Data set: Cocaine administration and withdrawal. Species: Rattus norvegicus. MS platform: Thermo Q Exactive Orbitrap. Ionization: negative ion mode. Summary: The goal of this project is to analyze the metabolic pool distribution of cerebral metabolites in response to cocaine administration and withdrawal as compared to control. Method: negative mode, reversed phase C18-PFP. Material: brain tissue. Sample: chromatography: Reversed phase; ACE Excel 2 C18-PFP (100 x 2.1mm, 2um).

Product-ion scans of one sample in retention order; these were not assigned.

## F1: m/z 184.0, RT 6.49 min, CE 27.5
dominant, > 70 % | 139.1
major, 30–70 % | 88.9 165.1 165.9
minor, 10–30 % | 69.0 101.1 108.9 124.9 140.9 167.4
trace, ≤ 10 % | 96.0 140.2 153.6 180.9

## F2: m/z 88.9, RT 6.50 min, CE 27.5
dominant, > 70 % | 88.9

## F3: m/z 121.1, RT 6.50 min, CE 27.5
dominant, > 70 % | 120.9
trace, ≤ 10 % | 77.0

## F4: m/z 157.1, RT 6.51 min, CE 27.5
dominant, > 70 % | 157.0
trace, ≤ 10 % | 83.1 86.9 99.0 101.0 110.9 111.8 113.1 114.4 127.0 128.1 129.0 139.0

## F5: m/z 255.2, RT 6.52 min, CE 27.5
dominant, > 70 % | 236.9
minor, 10–30 % | 254.9
trace, ≤ 10 % | 236.0 237.9

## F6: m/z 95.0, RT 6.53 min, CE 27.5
dominant, > 70 % | 94.9

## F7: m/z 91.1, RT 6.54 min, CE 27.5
dominant, > 70 % | 91.0
trace, ≤ 10 % | 59.0 71.0 88.9

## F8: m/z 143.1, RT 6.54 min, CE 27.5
dominant, > 70 % | 143.1
trace, ≤ 10 % | 81.0 87.0 96.9 98.3 99.1 99.9 111.0 114.1 115.0 125.0

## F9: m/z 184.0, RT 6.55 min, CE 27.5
dominant, > 70 % | 139.0 165.0
major, 30–70 % | 89.0
minor, 10–30 % | 101.0 109.0 113.1 125.0 140.0 151.4 154.0 155.1 166.1
trace, ≤ 10 % | 102.0 120.8

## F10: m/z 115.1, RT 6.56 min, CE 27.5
dominant, > 70 % | 115.0
trace, ≤ 10 % | 71.0 97.1

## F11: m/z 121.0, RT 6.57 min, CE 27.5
dominant, > 70 % | 120.9
trace, ≤ 10 % | 77.0

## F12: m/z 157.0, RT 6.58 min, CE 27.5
dominant, > 70 % | 157.0
trace, ≤ 10 % | 99.0 111.1 112.1 113.0 138.1 138.9

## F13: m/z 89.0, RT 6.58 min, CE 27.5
dominant, > 70 % | 89.0
trace, ≤ 10 % | 87.9

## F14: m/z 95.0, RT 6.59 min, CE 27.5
dominant, > 70 % | 94.8
trace, ≤ 10 % | 77.0

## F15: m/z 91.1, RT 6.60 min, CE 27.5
dominant, > 70 % | 90.9
trace, ≤ 10 % | 59.0 71.0 88.9

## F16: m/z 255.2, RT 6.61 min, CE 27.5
dominant, > 70 % | 236.9
minor, 10–30 % | 236.1 246.9 254.9
trace, ≤ 10 % | 210.9 245.6

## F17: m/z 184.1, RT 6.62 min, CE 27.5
dominant, > 70 % | 139.0 165.1
major, 30–70 % | 89.0
minor, 10–30 % | 69.0 109.0 113.0 141.0 150.9 153.1 164.4 166.0 167.2 184.4
trace, ≤ 10 % | 101.2

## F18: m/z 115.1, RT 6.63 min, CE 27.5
dominant, > 70 % | 115.0
trace, ≤ 10 % | 71.0 97.0

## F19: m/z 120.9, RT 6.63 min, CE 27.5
dominant, > 70 % | 120.9
trace, ≤ 10 % | 76.0 77.0

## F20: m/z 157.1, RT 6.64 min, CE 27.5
dominant, > 70 % | 157.0
trace, ≤ 10 % | 59.0 71.0 73.0 101.0 102.1 111.1 112.9 125.1 127.1 128.1 129.0 138.9

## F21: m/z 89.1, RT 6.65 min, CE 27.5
dominant, > 70 % | 89.0
trace, ≤ 10 % | 87.9

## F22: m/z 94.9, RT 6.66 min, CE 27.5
dominant, > 70 % | 94.9
trace, ≤ 10 % | 94.0

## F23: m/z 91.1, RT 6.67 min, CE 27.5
dominant, > 70 % | 90.9
trace, ≤ 10 % | 58.9 71.0 89.0

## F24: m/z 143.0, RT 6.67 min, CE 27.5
dominant, > 70 % | 143.0
trace, ≤ 10 % | 75.1 87.0 97.1 98.9 124.4 125.1

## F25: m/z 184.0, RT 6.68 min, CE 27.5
dominant, > 70 % | 139.0
major, 30–70 % | 89.0 165.0
minor, 10–30 % | 69.0 101.0 140.1 140.9 153.8 155.0 156.1
trace, ≤ 10 % | 56.8 108.9 125.0 165.9

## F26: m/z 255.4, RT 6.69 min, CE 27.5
dominant, > 70 % | 236.9
trace, ≤ 10 % | 236.1 246.0 255.1

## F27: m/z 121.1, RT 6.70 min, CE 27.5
dominant, > 70 % | 121.0
trace, ≤ 10 % | 77.0 93.0

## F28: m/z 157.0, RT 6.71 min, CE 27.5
dominant, > 70 % | 157.1
trace, ≤ 10 % | 85.0 86.1 97.1 101.0 111.0 112.0 112.9 129.1 138.9

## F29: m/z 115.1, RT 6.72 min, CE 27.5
dominant, > 70 % | 115.0
trace, ≤ 10 % | 70.9 97.0

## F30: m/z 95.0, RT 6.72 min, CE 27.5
dominant, > 70 % | 94.9
trace, ≤ 10 % | 94.0

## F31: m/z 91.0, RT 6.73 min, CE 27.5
dominant, > 70 % | 90.9
trace, ≤ 10 % | 59.0 71.0 88.9

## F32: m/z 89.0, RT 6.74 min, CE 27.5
dominant, > 70 % | 89.0

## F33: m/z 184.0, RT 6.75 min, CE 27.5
dominant, > 70 % | 89.0 139.1 165.0
minor, 10–30 % | 109.0 125.1 140.2
trace, ≤ 10 % | 57.1 69.0 73.0 100.9 141.1 156.2 165.9 172.0

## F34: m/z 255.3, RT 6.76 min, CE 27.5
dominant, > 70 % | 236.9
minor, 10–30 % | 210.9 235.9 246.2 246.9 255.1
trace, ≤ 10 % | 192.9 198.9 237.9 245.3

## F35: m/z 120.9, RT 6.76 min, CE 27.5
dominant, > 70 % | 121.0
trace, ≤ 10 % | 77.0 92.9

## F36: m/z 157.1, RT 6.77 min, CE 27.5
dominant, > 70 % | 157.0
trace, ≤ 10 % | 100.9 113.0 127.0 139.0 140.0

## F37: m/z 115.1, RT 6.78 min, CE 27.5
dominant, > 70 % | 115.0
trace, ≤ 10 % | 70.9 97.1

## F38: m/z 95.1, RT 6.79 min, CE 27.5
dominant, > 70 % | 94.8
minor, 10–30 % | 94.0

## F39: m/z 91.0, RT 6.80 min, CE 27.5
dominant, > 70 % | 91.0
trace, ≤ 10 % | 59.0 71.0 89.1

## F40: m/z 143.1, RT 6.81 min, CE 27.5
dominant, > 70 % | 143.0
trace, ≤ 10 % | 70.9 98.1 99.2 100.1 103.0 113.0 113.9 115.1 125.1

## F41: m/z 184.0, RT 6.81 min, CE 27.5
dominant, > 70 % | 139.0 165.1
major, 30–70 % | 89.0 125.1
minor, 10–30 % | 57.1 93.1 101.0 108.5 120.7 139.9 156.9 166.1
trace, ≤ 10 % | 146.9 155.0

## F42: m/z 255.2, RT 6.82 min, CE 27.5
dominant, > 70 % | 237.0
major, 30–70 % | 236.4 255.0
minor, 10–30 % | 245.2 246.5
trace, ≤ 10 % | 193.3 210.8 222.9 237.9

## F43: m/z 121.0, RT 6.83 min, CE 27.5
dominant, > 70 % | 120.9
trace, ≤ 10 % | 76.9 93.0

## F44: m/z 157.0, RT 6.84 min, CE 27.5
dominant, > 70 % | 157.0
trace, ≤ 10 % | 95.0 100.8 111.6 113.2 127.0 127.9 128.9 137.8 138.9

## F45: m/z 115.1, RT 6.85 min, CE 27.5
dominant, > 70 % | 114.9
trace, ≤ 10 % | 70.9 97.0

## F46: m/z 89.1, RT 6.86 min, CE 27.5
dominant, > 70 % | 88.9
minor, 10–30 % | 88.0

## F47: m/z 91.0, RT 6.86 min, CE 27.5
dominant, > 70 % | 90.9
trace, ≤ 10 % | 59.0 71.0 89.0

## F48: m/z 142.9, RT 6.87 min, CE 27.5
dominant, > 70 % | 143.0
trace, ≤ 10 % | 97.0 99.0 111.9 113.1 125.0

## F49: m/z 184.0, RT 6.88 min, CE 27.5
dominant, > 70 % | 139.1
major, 30–70 % | 88.9 165.0 166.0
minor, 10–30 % | 69.1 125.0
trace, ≤ 10 % | 72.9 96.9 101.1 109.1 113.0 126.6 141.0 143.1

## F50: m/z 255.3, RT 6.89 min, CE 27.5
dominant, > 70 % | 236.8
minor, 10–30 % | 211.0 237.9
trace, ≤ 10 % | 245.8 246.7 255.0

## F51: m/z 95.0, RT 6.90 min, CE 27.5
dominant, > 70 % | 94.9
trace, ≤ 10 % | 94.1

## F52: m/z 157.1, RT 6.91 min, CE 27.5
dominant, > 70 % | 157.0
trace, ≤ 10 % | 101.1 110.9 112.8 128.1 138.0 139.1 140.0

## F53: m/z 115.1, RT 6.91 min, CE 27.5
dominant, > 70 % | 115.0
trace, ≤ 10 % | 71.0 97.1

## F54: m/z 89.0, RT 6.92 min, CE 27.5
dominant, > 70 % | 88.9
trace, ≤ 10 % | 88.1

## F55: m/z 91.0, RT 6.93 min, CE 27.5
dominant, > 70 % | 90.9
trace, ≤ 10 % | 58.9 71.0 75.0 89.0

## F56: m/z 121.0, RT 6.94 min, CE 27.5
dominant, > 70 % | 121.0
trace, ≤ 10 % | 77.0

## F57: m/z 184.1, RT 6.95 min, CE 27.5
dominant, > 70 % | 139.0
major, 30–70 % | 89.0 165.1
minor, 10–30 % | 101.1 140.2 141.2 166.1
trace, ≤ 10 % | 69.1 93.2 109.1 125.1 153.0 154.3 167.1

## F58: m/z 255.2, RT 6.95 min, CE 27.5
dominant, > 70 % | 236.9
minor, 10–30 % | 235.9 255.1
trace, ≤ 10 % | 211.0 237.9 245.9

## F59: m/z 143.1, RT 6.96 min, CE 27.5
dominant, > 70 % | 143.1
trace, ≤ 10 % | 54.8 85.1 96.9 99.0 103.1 111.0 113.1 114.1 114.8 116.0 124.9

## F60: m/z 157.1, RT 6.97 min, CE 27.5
dominant, > 70 % | 157.1
trace, ≤ 10 % | 84.1 95.0 98.9 101.1 111.4 113.1 114.2 130.1 138.0 139.0

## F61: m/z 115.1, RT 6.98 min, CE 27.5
dominant, > 70 % | 114.9
trace, ≤ 10 % | 70.9

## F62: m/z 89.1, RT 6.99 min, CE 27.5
dominant, > 70 % | 88.9
trace, ≤ 10 % | 88.0

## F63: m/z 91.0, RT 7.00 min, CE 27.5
dominant, > 70 % | 90.9
trace, ≤ 10 % | 59.0 70.8 88.9

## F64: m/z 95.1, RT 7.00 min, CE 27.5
dominant, > 70 % | 94.8

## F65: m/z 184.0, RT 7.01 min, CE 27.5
dominant, > 70 % | 138.9 165.1
major, 30–70 % | 88.9 125.2 166.0
minor, 10–30 % | 68.9 92.0 92.8 108.9 137.2 153.2 164.4
trace, ≤ 10 % | 94.7 157.0

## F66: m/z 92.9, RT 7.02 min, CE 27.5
dominant, > 70 % | 92.9

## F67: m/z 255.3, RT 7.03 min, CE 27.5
dominant, > 70 % | 236.8
minor, 10–30 % | 211.0 236.1 237.6 247.0 255.3
trace, ≤ 10 % | 232.3 233.8 245.0 246.0

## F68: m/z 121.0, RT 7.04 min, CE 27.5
dominant, > 70 % | 120.9
trace, ≤ 10 % | 77.0 93.1

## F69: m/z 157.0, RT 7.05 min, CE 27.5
dominant, > 70 % | 157.0
trace, ≤ 10 % | 74.9 83.1 85.1 95.2 95.9 100.9 110.9 112.4 113.1 113.8 128.0 137.8 139.0

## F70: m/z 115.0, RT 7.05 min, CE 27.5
dominant, > 70 % | 114.9
trace, ≤ 10 % | 70.8 96.9 113.3

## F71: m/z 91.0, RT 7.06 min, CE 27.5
dominant, > 70 % | 90.9
trace, ≤ 10 % | 59.0 70.9 89.0

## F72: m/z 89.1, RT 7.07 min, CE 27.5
dominant, > 70 % | 89.0
trace, ≤ 10 % | 59.0

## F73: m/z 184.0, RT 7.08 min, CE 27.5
dominant, > 70 % | 139.0 165.0
minor, 10–30 % | 89.1 97.1 109.0 123.1 140.0 155.0
trace, ≤ 10 % | 93.2 101.0 125.0 141.1 153.1 153.9

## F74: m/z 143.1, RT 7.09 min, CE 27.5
dominant, > 70 % | 143.0
trace, ≤ 10 % | 97.1 98.1 99.0 101.1 112.9 125.0

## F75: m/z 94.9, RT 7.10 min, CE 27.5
dominant, > 70 % | 94.9

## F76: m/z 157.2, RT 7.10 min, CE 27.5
dominant, > 70 % | 157.0
trace, ≤ 10 % | 71.1 98.1 98.9 113.1 114.1 124.9 127.3 129.1 137.9 138.9 146.9

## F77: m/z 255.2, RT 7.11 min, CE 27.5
dominant, > 70 % | 236.9
minor, 10–30 % | 246.8 255.0
trace, ≤ 10 % | 121.1 192.2 211.0 232.8 236.2 245.7

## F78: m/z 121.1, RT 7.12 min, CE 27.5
dominant, > 70 % | 120.9
trace, ≤ 10 % | 76.9

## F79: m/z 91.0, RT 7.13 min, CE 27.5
dominant, > 70 % | 91.0
trace, ≤ 10 % | 58.9 71.0 75.1 89.0

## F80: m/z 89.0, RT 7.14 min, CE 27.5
dominant, > 70 % | 88.9
trace, ≤ 10 % | 70.7

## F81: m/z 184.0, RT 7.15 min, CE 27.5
dominant, > 70 % | 165.0
major, 30–70 % | 139.0
minor, 10–30 % | 89.0 156.1 165.9
trace, ≤ 10 % | 57.1 97.0 100.8 121.2 140.1 141.0 155.1

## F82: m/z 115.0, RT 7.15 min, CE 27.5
dominant, > 70 % | 114.9
trace, ≤ 10 % | 58.8 71.0 97.0

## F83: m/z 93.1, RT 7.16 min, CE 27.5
dominant, > 70 % | 93.0
trace, ≤ 10 % | 92.0

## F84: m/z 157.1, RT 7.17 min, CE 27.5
dominant, > 70 % | 157.0
trace, ≤ 10 % | 111.0 113.0 127.0 127.9 138.2 139.0

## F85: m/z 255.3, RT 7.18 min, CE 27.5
dominant, > 70 % | 236.9
minor, 10–30 % | 235.9 237.9 245.3 255.3
trace, ≤ 10 % | 138.3 198.9 210.4 211.2 227.0 241.0 246.8

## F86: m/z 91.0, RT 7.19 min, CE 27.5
dominant, > 70 % | 91.0
trace, ≤ 10 % | 59.0 71.0 89.0

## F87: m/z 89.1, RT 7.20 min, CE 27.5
dominant, > 70 % | 88.9
trace, ≤ 10 % | 70.9

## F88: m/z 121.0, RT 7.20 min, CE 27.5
dominant, > 70 % | 121.0
trace, ≤ 10 % | 77.0 93.0

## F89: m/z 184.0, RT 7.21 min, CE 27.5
dominant, > 70 % | 139.1 165.0
major, 30–70 % | 89.0
minor, 10–30 % | 90.9 101.1 125.2 140.2 153.2
trace, ≤ 10 % | 69.1 99.0 108.9 126.0 141.0 166.0

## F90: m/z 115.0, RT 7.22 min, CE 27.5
dominant, > 70 % | 115.0
trace, ≤ 10 % | 71.1

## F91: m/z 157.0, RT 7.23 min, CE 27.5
dominant, > 70 % | 157.0
trace, ≤ 10 % | 100.8 112.0 113.1 128.0 130.2 139.1
